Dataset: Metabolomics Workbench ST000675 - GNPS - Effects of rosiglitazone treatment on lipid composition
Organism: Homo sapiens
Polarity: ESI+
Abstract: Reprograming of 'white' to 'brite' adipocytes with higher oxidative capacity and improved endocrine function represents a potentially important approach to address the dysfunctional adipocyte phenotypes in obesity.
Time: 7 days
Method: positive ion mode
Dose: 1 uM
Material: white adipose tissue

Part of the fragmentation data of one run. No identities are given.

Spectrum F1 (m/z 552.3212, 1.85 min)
w, below 4%	492.142
m, 4-15%	235.150 319.185 492.183 507.237 508.123
s, 15-50%	88.114 492.158
vs, above 50% of base peak	552.316

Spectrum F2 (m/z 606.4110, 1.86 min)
m, 4-15%	87.048 88.113 133.086 309.297 546.124 589.391
s, 15-50%	89.065 325.205 518.239 597.884
vs, above 50% of base peak	309.280 548.252 548.278 597.906 606.409

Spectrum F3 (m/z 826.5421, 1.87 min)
w, below 4%	133.089 177.109 331.175 463.253
s, 15-50%	309.282 818.024
vs, above 50% of base peak	826.538

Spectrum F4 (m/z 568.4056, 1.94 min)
m, 4-15%	184.073 492.341 568.406
vs, above 50% of base peak	510.354

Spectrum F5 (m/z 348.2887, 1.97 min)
w, below 4%	267.212
m, 4-15%	95.086 109.104 307.192 331.186
s, 15-50%	113.066 175.000 176.987 255.000 348.285
vs, above 50% of base peak	98.986 252.998 331.002

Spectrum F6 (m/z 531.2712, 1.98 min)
s, 15-50%	119.084
vs, above 50% of base peak	408.940 531.267

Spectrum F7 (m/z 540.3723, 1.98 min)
w, below 4%	265.249 283.035 480.142
m, 4-15%	89.061 372.980 463.248
s, 15-50%	309.285 523.154 523.331
vs, above 50% of base peak	531.858 540.371

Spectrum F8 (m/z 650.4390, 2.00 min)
w, below 4%	89.060 177.114
m, 4-15%	287.146 327.196 633.407
vs, above 50% of base peak	309.279 641.923 650.437

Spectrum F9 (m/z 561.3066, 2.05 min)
s, 15-50%	436.881 437.038 440.901 478.289 501.042 501.076 544.139
vs, above 50% of base peak	59.065 377.038 500.979

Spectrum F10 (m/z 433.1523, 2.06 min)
w, below 4%	57.073 83.052 91.060 129.014 147.022 147.116 151.020 159.077 163.112 205.043 213.164 227.084 241.063 243.170 244.998
m, 4-15%	215.139 223.051 271.203 279.115 321.029 335.174
s, 15-50%	377.092
vs, above 50% of base peak	433.154

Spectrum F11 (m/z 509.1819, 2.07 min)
m, 4-15%	321.028
s, 15-50%	223.052 453.132 492.238
vs, above 50% of base peak	509.184

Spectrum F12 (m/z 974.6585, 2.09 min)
w, below 4%	199.099 531.263
m, 4-15%	957.665
s, 15-50%	309.278
vs, above 50% of base peak	957.626 974.661

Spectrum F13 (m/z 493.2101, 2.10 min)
m, 4-15%	215.148 335.181 335.189
s, 15-50%	223.054 271.198 279.119 321.030 335.169 377.091
vs, above 50% of base peak	433.151

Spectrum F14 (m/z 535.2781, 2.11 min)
m, 4-15%	377.102
s, 15-50%	414.945 433.150
vs, above 50% of base peak	434.152 535.273

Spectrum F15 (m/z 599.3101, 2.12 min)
w, below 4%	69.057 133.072
m, 4-15%	69.048 119.086 397.200
vs, above 50% of base peak	531.271 599.306

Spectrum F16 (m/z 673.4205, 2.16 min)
m, 4-15%	459.283 553.252
s, 15-50%	143.116
vs, above 50% of base peak	143.154

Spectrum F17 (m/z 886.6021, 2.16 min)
m, 4-15%	133.088
s, 15-50%	309.279
vs, above 50% of base peak	869.583 886.608

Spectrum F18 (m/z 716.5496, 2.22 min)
w, below 4%	89.063 133.082 177.110 221.133 301.214 302.221 439.339 460.197 631.373 655.403 655.428 656.382 656.455 672.385
m, 4-15%	459.198
s, 15-50%	503.306 656.419
vs, above 50% of base peak	716.553

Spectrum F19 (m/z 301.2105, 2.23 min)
m, 4-15%	189.003 241.033
s, 15-50%	132.936 180.977
vs, above 50% of base peak	301.211

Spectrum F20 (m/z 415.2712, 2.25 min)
m, 4-15%	88.115 119.086 248.933 355.105 355.234
s, 15-50%	355.217
vs, above 50% of base peak	295.193

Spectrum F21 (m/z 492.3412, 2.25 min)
w, below 4%	363.183
m, 4-15%	251.052 363.165 419.236 433.268
s, 15-50%	475.296
vs, above 50% of base peak	492.345

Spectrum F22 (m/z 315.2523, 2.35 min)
m, 4-15%	97.103 121.098 133.065 241.163
s, 15-50%	149.031 151.025 254.989 256.971 286.179 297.096
vs, above 50% of base peak	88.112 298.176

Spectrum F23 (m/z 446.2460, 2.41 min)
w, below 4%	117.074
m, 4-15%	326.211 363.240 386.234 389.876 418.244
vs, above 50% of base peak	446.248

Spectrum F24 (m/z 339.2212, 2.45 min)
w, below 4%	84.082 84.091
m, 4-15%	98.972 114.965 219.013
s, 15-50%	158.990 219.033 304.127
vs, above 50% of base peak	321.204

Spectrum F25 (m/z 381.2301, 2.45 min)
w, below 4%	260.960
m, 4-15%	381.234
vs, above 50% of base peak	321.212

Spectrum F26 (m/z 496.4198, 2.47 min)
w, below 4%	265.167 282.287 452.199
m, 4-15%	89.061 133.085 177.109 239.150
s, 15-50%	283.175 479.386
vs, above 50% of base peak	496.417

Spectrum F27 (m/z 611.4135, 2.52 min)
w, below 4%	222.090 266.991 267.004 445.170 463.224 485.241
m, 4-15%	355.076 356.069 551.147
vs, above 50% of base peak	611.415

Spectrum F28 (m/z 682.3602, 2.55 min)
w, below 4%	337.024 525.178
m, 4-15%	581.239
s, 15-50%	637.303
vs, above 50% of base peak	682.360

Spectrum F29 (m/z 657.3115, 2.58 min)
w, below 4%	525.178 655.333
m, 4-15%	527.182 528.188 582.244 583.250 638.310 639.308 654.330
s, 15-50%	581.240 584.248 637.302
vs, above 50% of base peak	640.314

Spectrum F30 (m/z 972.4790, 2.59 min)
w, below 4%	525.175
s, 15-50%	581.239 654.331 972.477
vs, above 50% of base peak	637.302

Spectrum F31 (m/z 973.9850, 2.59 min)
m, 4-15%	525.178 583.248 640.313 656.333
s, 15-50%	581.239 582.246 639.308 654.327 655.333 973.978
vs, above 50% of base peak	637.303 638.305

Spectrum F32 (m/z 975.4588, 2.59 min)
w, below 4%	525.182 655.312 656.331
m, 4-15%	581.241 582.248 639.308 654.334 655.331 966.943
s, 15-50%	638.309 660.286
vs, above 50% of base peak	637.302 659.283 975.455

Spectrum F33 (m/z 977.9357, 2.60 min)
m, 4-15%	974.792
s, 15-50%	660.285
vs, above 50% of base peak	659.284 977.927

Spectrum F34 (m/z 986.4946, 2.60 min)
w, below 4%	659.265
m, 4-15%	675.256
s, 15-50%	581.235 654.330
vs, above 50% of base peak	637.302 682.362 986.491

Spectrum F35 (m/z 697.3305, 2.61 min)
w, below 4%	638.305
m, 4-15%	525.178
s, 15-50%	581.241
vs, above 50% of base peak	637.302

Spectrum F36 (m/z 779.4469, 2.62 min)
w, below 4%	581.253
m, 4-15%	143.116 637.299 717.340 719.270 719.312 738.244
s, 15-50%	659.277 779.443
vs, above 50% of base peak	143.155

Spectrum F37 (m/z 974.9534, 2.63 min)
w, below 4%	581.219 637.588 640.331 641.326
m, 4-15%	525.179 638.291 638.327 654.306 654.346 655.354 656.342 659.328 675.255 966.450
s, 15-50%	581.240 639.319
vs, above 50% of base peak	637.306 659.284 974.956

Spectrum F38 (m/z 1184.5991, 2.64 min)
w, below 4%	548.335
m, 4-15%	397.200 548.300 637.299 654.331
s, 15-50%	1184.597
vs, above 50% of base peak	531.274

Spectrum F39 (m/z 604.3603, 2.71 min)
w, below 4%	119.086 263.131 309.274 397.199 531.254 587.397
m, 4-15%	531.278
s, 15-50%	74.098
vs, above 50% of base peak	604.363

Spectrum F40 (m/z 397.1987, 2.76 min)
w, below 4%	84.080 133.978 135.078 336.883 353.101
m, 4-15%	98.974 112.981 133.065 168.901 232.910 256.963 258.949 334.924 336.983
s, 15-50%	119.086 334.846 338.968
vs, above 50% of base peak	397.201
